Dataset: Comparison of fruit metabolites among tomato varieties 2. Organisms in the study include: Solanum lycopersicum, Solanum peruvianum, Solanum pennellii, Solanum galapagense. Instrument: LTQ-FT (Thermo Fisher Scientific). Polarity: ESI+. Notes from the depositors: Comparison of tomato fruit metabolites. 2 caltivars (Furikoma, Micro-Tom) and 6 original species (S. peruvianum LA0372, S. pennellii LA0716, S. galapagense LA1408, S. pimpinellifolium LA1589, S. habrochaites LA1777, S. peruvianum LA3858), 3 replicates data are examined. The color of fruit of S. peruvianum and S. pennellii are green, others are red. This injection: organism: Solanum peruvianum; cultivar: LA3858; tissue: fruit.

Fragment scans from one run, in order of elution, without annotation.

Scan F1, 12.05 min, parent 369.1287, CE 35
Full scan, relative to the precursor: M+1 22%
"m/z","Relative intensity"
"112.136","9"
"182.164","23"
"222.844","7"
"224.283","21"
"295.370","100"
"327.011","5"
"351.362","22"
"352.355","17"

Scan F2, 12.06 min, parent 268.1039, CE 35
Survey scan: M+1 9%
"m/z","Relative intensity"
"136.076","100"

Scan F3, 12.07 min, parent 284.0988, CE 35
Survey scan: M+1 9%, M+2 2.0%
"m/z","Relative intensity"
"152.048","100"

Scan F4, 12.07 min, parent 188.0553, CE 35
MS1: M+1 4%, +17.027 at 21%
"m/z","Relative intensity"
"170.046","100"

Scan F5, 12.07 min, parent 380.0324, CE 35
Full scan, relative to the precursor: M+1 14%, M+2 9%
"m/z","Relative intensity"
"311.898","100"

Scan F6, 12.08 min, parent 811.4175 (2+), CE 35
"m/z","Relative intensity"
"666.450","13"
"680.218","53"
"680.906","15"
"722.806","15"
"723.409","6"
"727.790","4"
"736.799","100"
"737.470","38"
"788.509","27"
"794.071","10"
"802.052","4"
"1065.591","5"
"1066.517","5"
"1164.567","10"
"1165.539","20"
"1166.543","5"
"1221.715","4"
"1222.545","7"
"1223.446","4"

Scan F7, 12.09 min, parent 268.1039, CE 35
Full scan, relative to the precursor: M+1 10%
"m/z","Relative intensity"
"136.057","100"

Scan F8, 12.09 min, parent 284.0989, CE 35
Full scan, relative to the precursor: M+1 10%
"m/z","Relative intensity"
"152.053","100"

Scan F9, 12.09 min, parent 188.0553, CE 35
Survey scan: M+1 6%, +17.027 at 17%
"m/z","Relative intensity"
"170.075","100"

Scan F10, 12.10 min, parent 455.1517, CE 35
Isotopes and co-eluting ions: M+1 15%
"m/z","Relative intensity"
"268.210","100"
"326.013","12"
"437.176","7"

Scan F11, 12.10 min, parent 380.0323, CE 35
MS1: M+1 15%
"m/z","Relative intensity"
"311.926","100"

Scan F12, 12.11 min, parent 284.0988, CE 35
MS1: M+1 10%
"m/z","Relative intensity"
"152.049","100"

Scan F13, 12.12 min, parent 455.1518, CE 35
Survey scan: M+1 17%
"m/z","Relative intensity"
"136.141","6"
"268.079","100"
"325.922","13"
"380.092","7"
"430.933","6"
"437.301","16"

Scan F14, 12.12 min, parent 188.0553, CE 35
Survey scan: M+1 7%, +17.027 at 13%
"m/z","Relative intensity"
"170.057","100"

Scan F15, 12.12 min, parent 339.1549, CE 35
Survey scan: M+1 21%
"m/z","Relative intensity"
"160.100","100"
"177.150","67"
"322.086","59"

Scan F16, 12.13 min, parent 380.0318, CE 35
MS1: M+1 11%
"m/z","Relative intensity"
"311.950","100"

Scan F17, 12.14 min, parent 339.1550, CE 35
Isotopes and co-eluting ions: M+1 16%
"m/z","Relative intensity"
"160.117","100"
"177.062","68"
"322.097","60"

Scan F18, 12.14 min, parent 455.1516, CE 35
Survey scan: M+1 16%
"m/z","Relative intensity"
"136.093","6"
"268.134","100"
"326.164","43"
"340.153","5"
"411.377","7"
"437.235","6"

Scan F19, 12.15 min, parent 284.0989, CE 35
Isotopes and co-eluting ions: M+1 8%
"m/z","Relative intensity"
"152.069","100"

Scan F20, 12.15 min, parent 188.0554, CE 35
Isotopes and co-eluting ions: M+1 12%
"m/z","Relative intensity"
"170.048","100"

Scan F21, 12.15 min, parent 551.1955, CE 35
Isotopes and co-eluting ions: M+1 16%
"m/z","Relative intensity"
"210.041","5"
"268.159","100"
"284.013","86"
"324.254","7"
"364.210","11"
"438.265","8"
"499.610","4"
"532.116","5"
"533.073","6"

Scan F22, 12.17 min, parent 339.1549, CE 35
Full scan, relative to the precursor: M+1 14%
"m/z","Relative intensity"
"160.125","100"
"177.053","71"
"322.080","56"

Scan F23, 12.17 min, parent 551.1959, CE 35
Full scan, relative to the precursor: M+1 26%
"m/z","Relative intensity"
"268.100","100"
"284.031","91"
"324.264","8"
"363.869","4"
"438.211","5"
"494.656","5"
"533.256","11"

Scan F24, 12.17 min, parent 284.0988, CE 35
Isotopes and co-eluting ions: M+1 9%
"m/z","Relative intensity"
"151.992","100"

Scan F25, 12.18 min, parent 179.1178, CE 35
"m/z","Relative intensity"
"137.073","5"
"145.017","9"
"146.963","8"
"151.170","10"
"161.195","100"
"161.851","58"

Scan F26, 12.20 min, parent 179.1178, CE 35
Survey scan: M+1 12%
"m/z","Relative intensity"
"123.066","22"
"135.162","12"
"151.176","100"
"160.923","36"
"170.804","21"

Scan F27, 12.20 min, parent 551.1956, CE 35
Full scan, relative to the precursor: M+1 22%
"m/z","Relative intensity"
"185.140","5"
"268.185","100"
"284.087","92"
"324.243","10"
"419.212","4"
"438.214","4"
"494.867","5"
"505.128","5"
"518.774","5"
"532.427","7"
"533.240","5"

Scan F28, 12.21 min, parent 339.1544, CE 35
"m/z","Relative intensity"
"160.134","100"
"177.077","66"
"322.107","55"

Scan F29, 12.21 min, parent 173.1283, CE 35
"m/z","Relative intensity"
"100.055","7"
"113.147","11"
"127.121","24"
"132.099","81"
"145.112","43"
"155.061","100"
"156.170","83"
"156.909","5"
"170.798","9"

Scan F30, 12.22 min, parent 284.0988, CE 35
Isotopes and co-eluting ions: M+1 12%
"m/z","Relative intensity"
"152.155","100"

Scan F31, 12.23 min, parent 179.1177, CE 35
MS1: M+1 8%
"m/z","Relative intensity"
"86.086","6"
"91.061","20"
"97.069","5"
"122.005","6"
"130.004","12"
"133.128","32"
"137.023","6"
"138.059","20"
"147.023","30"
"151.194","75"
"158.130","18"
"161.104","100"
"161.923","10"
"163.173","5"
"164.215","16"
"170.024","13"

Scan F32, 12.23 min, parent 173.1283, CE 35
"m/z","Relative intensity"
"57.085","5"
"113.011","6"
"117.128","11"
"121.098","7"
"128.030","6"
"131.159","27"
"132.054","100"
"140.904","8"
"143.124","9"
"145.159","59"
"152.114","25"
"155.080","92"
"156.086","49"
"163.804","28"

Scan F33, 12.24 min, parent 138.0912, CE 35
"m/z","Relative intensity"
"121.103","100"

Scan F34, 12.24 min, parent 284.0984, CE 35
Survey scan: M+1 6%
"m/z","Relative intensity"
"152.110","100"

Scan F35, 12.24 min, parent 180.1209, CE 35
"m/z","Relative intensity"
"89.882","5"
"112.070","100"
"121.133","11"
"122.121","10"
"138.109","7"
"139.152","24"
"141.160","4"
"144.051","5"
"157.021","34"
"162.162","43"
"165.173","16"
"165.942","7"
"170.896","33"

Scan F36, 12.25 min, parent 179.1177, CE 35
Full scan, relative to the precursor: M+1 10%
"m/z","Relative intensity"
"108.073","5"
"115.125","4"
"119.137","20"
"121.098","15"
"123.138","16"
"133.115","39"
"135.015","9"
"137.035","20"
"138.055","25"
"142.890","8"
"146.971","27"
"147.974","8"
"149.047","5"
"151.084","51"
"159.092","7"
"161.128","100"
"162.092","22"
"167.089","13"
"170.925","17"

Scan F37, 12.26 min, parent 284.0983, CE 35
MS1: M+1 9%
"m/z","Relative intensity"
"152.075","100"

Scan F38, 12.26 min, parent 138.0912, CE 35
"m/z","Relative intensity"
"121.111","100"

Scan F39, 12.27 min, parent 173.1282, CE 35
"m/z","Relative intensity"
"74.057","6"
"115.089","7"
"121.142","19"
"127.122","27"
"129.145","9"
"132.145","100"
"140.972","6"
"155.099","98"
"163.931","22"

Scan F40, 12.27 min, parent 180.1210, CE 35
"m/z","Relative intensity"
"86.047","6"
"120.088","5"
"121.135","11"
"134.146","9"
"139.954","5"
"145.083","5"
"148.175","14"
"149.128","5"
"151.092","4"
"156.921","74"
"159.096","16"
"159.904","4"
"162.107","41"
"163.127","14"
"166.072","4"
"171.217","100"
